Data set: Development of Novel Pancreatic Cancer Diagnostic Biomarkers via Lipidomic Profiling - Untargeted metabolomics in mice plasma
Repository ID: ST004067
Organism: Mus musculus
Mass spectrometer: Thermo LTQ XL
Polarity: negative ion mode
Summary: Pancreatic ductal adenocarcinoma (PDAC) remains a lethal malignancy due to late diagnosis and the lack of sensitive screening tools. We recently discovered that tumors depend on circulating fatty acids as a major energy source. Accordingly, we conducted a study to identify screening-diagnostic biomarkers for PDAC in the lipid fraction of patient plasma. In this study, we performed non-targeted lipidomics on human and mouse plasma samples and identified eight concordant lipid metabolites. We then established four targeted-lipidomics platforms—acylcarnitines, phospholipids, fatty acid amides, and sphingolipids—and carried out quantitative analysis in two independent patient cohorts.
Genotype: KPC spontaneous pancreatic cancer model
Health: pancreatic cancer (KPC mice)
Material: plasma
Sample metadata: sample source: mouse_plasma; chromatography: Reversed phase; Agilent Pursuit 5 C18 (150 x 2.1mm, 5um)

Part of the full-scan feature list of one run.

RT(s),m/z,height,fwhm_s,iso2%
522,180.972,3.2e4,15,-
528,115.318,3.7e4,4,-
528,138.019,3.0e4,38,-
528,844.601,2.6e4,5,-
528,131.071,2.2e4,10,-
529,241.104,2.0e4,7,-
530,187.004,3.4e4,9,-
532,198.965,2.3e4,5,-
533,172.966,2.7e5,65,-
533,806.585,2.9e4,4,-
538,250.143,8.1e4,201,-
538,833.605,4.9e4,13,-
538,174.961,4.8e4,17,-
538,192.972,3.3e4,20,-
538,160.946,2.9e4,19,-
539,186.981,6.1e4,8,-
541,832.601,1.0e5,13,-
541,102.975,4.6e4,12,-
541,527.443,3.9e4,7,-
541,229.024,2.7e4,5,-
542,200.997,2.5e4,12,-
543,110.984,5.6e4,110,-
544,669.575,1.8e4,4,-
545,158.950,1.9e4,5,-
547,638.568,3.7e4,7,-
550,855.653,3.3e4,14,-
551,187.007,3.5e4,4,-
551,187.133,3.2e4,10,-
551,145.957,3.0e4,4,-
554,115.326,3.0e4,10,-
557,186.982,3.0e4,8,-
558,299.257,3.1e4,27,-
558,313.273,2.5e4,11,-
562,243.195,3.4e4,30,-
562,285.242,3.3e4,28,-
562,201.148,3.1e4,24,-
565,115.316,3.0e4,6,-
568,690.599,8.2e4,9,-
568,229.179,4.0e4,12,-
568,257.210,3.9e4,26,-
